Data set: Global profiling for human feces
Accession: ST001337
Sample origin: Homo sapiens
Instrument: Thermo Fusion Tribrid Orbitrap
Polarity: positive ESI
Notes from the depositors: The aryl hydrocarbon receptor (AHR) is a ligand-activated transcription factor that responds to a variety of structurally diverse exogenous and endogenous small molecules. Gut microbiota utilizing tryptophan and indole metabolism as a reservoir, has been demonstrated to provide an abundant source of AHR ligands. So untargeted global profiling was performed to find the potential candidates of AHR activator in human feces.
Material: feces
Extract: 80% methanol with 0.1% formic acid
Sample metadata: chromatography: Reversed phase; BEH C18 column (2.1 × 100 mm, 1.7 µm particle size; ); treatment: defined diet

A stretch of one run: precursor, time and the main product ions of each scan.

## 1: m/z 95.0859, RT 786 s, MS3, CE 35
51.2155 (808) 53.8861 (718) 54.8379 (880) 56.8060 (806) 56.8710 (788) 58.3579 (672) 58.8494 (748) 60.1876 (796) 62.6888 (718) 65.8585 (719) 65.9575 (622) 66.8839 (740) 67.2047 (754) 68.9678 (803) 69.8569 (794) 75.3979 (898) 78.0482 (684) 79.4876 (759) 84.6320 (999) 86.3627 (932)

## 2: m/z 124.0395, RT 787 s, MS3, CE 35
59.4165 (70) 78.0343 (213) 80.0497 (423) 96.0450 (98) 124.0397 (999)

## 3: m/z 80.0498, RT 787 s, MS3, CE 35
53.0390 (153) 71.0842 (30) 80.0498 (999)

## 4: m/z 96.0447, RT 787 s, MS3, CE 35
63.4488 (59) 68.0498 (100) 78.0341 (102) 96.0446 (999)

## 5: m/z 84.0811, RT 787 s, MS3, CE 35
52.2768 (42) 55.0547 (93) 56.0497 (492) 59.6089 (35) 67.0544 (35) 82.0650 (52) 84.0810 (999)

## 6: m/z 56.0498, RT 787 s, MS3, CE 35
51.5021 (914) 51.5984 (838) 53.3936 (999) 53.9632 (965)

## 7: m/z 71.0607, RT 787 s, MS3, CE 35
51.5021 (506) 56.0376 (606) 71.0605 (999)

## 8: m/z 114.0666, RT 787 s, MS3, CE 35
50.7291 (820) 51.4112 (772) 62.7661 (726) 63.7040 (732) 69.6673 (726) 69.8902 (807) 72.5255 (767) 80.0933 (770) 83.5430 (734) 85.1023 (659) 85.8423 (780) 86.7233 (831) 87.7734 (830) 89.1538 (725) 93.5221 (784) 97.6440 (766) 99.4450 (999) 102.0206 (651) 102.4004 (769) 105.3917 (787)

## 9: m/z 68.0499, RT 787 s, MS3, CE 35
50.0963 (902) 50.5902 (927) 51.7266 (999) 52.8949 (750) 55.2074 (894) 55.9351 (762) 57.5725 (781) 60.9012 (804) 61.8356 (830) 64.9222 (934) 65.1222 (973)

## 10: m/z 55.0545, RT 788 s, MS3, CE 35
52.6570 (999) 52.7802 (885)

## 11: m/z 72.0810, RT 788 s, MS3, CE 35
55.0544 (378) 57.0575 (352) 68.0763 (155) 70.0658 (173) 72.0811 (999)

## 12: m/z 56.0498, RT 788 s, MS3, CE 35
56.0496 (999)

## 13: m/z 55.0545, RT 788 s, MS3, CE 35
51.7081 (999) 51.8050 (818) 52.5472 (988) 53.1808 (904)

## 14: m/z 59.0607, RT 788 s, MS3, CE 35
50.1601 (999) 50.5838 (704) 51.5199 (998) 52.0534 (749) 52.9170 (829) 52.9734 (765) 55.9230 (841) 56.2831 (899)

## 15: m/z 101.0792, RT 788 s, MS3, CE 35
51.8020 (814) 64.7989 (868) 79.9609 (999) 88.2664 (926)

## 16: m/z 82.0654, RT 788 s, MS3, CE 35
55.0546 (999) 55.9341 (893) 71.7543 (994)

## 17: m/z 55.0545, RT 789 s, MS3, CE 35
52.6591 (999)

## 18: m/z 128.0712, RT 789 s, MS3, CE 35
54.0353 (759) 55.0387 (745) 62.3873 (764) 69.3144 (961) 69.9867 (870) 73.7658 (748) 75.0867 (848) 75.1329 (761) 75.9871 (807) 77.2092 (761) 78.9133 (761) 78.9919 (782) 79.7146 (899) 80.4797 (759) 81.6266 (794) 84.7558 (759) 86.5803 (774) 95.1197 (800) 96.3574 (999) 107.8467 (797) 117.6042 (756) 118.1047 (844)

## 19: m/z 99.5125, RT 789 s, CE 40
50.7934 (999) 59.2013 (998)

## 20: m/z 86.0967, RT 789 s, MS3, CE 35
71.5573 (999)

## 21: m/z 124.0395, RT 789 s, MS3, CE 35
54.4326 (85) 54.4498 (81) 78.0344 (288) 80.0502 (518) 96.0442 (130) 107.7574 (95) 124.0394 (999)

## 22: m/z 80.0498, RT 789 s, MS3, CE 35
53.0389 (210) 55.5689 (38) 80.0497 (999)

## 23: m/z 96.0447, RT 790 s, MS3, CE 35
68.0494 (98) 78.0337 (166) 96.0444 (999)

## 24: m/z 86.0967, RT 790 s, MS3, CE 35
50.5690 (778) 50.8594 (742) 51.6869 (715) 51.7898 (686) 52.5846 (897) 53.7032 (837) 54.8616 (923) 62.4289 (801) 64.8103 (999) 64.8581 (660) 68.0003 (747) 68.3862 (658) 72.4804 (736) 79.6551 (811) 80.9369 (717) 81.3542 (718) 82.1218 (759) 84.5377 (874)

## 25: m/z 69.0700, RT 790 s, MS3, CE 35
54.8245 (729) 55.3611 (674) 57.7931 (764) 58.3743 (999) 59.1069 (763) 59.1306 (805) 59.8397 (659) 60.8383 (657) 60.9065 (672) 60.9137 (641)

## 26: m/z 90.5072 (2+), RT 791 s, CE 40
50.4454 (131) 56.0495 (156) 56.4694 (174) 56.9651 (180) 57.9350 (999) 72.0811 (869) 74.9380 (175) 97.0099 (316) 108.5178 (190) 115.9644 (637) 116.9719 (538) 133.9746 (345) 148.6799 (130) 168.3530 (172) 178.2796 (266)

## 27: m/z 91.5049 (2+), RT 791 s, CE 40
59.5082 (383) 59.9304 (999) 89.0022 (640) 95.6575 (404) 117.9598 (748) 120.4484 (397) 122.4454 (405) 177.5977 (454) 178.2759 (594)

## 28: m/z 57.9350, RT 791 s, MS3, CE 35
52.8108 (999)

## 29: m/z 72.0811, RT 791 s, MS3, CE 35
54.3126 (999) 57.6993 (956)

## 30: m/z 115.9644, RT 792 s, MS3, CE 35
57.9353 (930) 74.9375 (999) 81.3899 (781)

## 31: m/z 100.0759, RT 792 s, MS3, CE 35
56.0499 (269) 72.3005 (116) 100.0758 (999)

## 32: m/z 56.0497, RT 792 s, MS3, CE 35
56.0499 (999)

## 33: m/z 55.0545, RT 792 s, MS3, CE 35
52.8777 (999)

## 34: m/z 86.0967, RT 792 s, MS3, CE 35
58.6630 (338) 72.8440 (363) 86.0968 (999)

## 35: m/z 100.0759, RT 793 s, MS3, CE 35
56.0498 (398) 68.8636 (159) 72.0809 (145) 100.0758 (999)

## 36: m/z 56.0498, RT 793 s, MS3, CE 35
50.3144 (442) 50.3400 (428) 50.6752 (553) 53.0422 (432) 53.6688 (420) 56.0498 (999)

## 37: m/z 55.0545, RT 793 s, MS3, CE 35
51.9834 (999)

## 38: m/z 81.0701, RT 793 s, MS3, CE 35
59.6464 (541) 79.0546 (999)

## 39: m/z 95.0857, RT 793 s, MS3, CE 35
55.0545 (999) 67.0550 (884) 68.9421 (547) 88.5639 (549)

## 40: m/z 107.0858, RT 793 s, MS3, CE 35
91.0545 (999) 98.5043 (688)

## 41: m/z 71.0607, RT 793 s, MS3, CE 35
50.0383 (370) 50.6032 (440) 56.0374 (622) 71.0604 (999)

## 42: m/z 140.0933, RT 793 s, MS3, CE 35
64.4407 (866) 65.0728 (789) 140.0932 (999)

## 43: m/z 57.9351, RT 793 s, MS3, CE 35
53.9139 (487) 57.9351 (999)

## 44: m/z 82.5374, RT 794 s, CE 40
77.7096 (999)

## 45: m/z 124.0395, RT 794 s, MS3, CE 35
78.0342 (272) 78.2264 (70) 80.0496 (440) 84.4720 (72) 96.0447 (103) 112.3818 (69) 124.0395 (999)

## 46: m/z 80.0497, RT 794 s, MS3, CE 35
53.0391 (146) 64.7337 (32) 80.0497 (999)

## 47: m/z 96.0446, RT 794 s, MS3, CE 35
66.1584 (73) 68.0496 (144) 78.0343 (171) 85.3268 (67) 96.0444 (999)

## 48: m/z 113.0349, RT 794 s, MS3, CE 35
50.0563 (826) 51.7884 (755) 52.0331 (837) 53.4679 (797) 68.6261 (752) 69.5463 (781) 70.0298 (943) 70.7747 (752) 75.8774 (898) 76.6697 (902) 80.1412 (783) 80.8769 (999) 85.4200 (764) 85.5740 (856) 86.7485 (946) 88.6271 (888) 88.6947 (761) 89.0244 (899) 92.9498 (771) 96.1078 (908) 110.9932 (846) 111.1683 (876)

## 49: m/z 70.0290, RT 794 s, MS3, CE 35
53.7048 (824) 54.6245 (916) 55.8990 (759) 57.2879 (914) 61.6310 (999) 63.6289 (762) 64.5641 (919) 64.8780 (929) 70.0290 (921)

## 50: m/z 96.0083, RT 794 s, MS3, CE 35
56.1218 (999) 63.9336 (909) 83.7022 (915) 90.6748 (908) 96.0088 (953)

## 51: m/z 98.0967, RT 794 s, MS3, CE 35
70.0657 (413) 98.0967 (999)

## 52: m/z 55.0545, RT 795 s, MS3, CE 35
50.8272 (720) 51.0552 (813) 51.7764 (796) 52.3113 (999) 53.3346 (877) 53.4786 (815)

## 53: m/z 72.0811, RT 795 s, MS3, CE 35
55.0544 (401) 56.0500 (296) 57.0578 (441) 70.0657 (209) 72.0809 (999)

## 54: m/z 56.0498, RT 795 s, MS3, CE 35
55.2471 (609) 56.0498 (999)

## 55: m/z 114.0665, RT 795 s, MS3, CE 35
50.4506 (945) 53.8356 (826) 54.1122 (814) 54.9990 (906) 57.4352 (777) 62.9808 (812) 68.0228 (873) 69.5831 (801) 70.9097 (779) 73.6353 (928) 74.5810 (819) 76.9650 (831) 80.5200 (934) 81.2737 (799) 81.9666 (825) 84.7404 (799) 87.3969 (896) 94.0648 (999) 95.3537 (856) 102.8918 (807) 109.8289 (796) 112.0175 (820)

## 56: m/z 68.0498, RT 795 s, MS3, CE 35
50.7477 (586) 51.0065 (544) 52.3753 (999) 56.1202 (562) 58.6489 (721) 59.0553 (571) 59.1797 (548) 59.9537 (571) 61.8546 (482) 63.4457 (548) 64.8540 (615) 65.0175 (526)

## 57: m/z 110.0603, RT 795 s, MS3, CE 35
62.1422 (453) 102.2792 (436) 110.0607 (999)

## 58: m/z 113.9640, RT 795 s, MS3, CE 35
54.3690 (312) 72.9375 (999)

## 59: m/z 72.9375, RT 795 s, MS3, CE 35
57.6419 (747) 72.9369 (999)

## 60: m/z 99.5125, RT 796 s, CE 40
50.3793 (909) 51.0336 (991) 94.4401 (999)
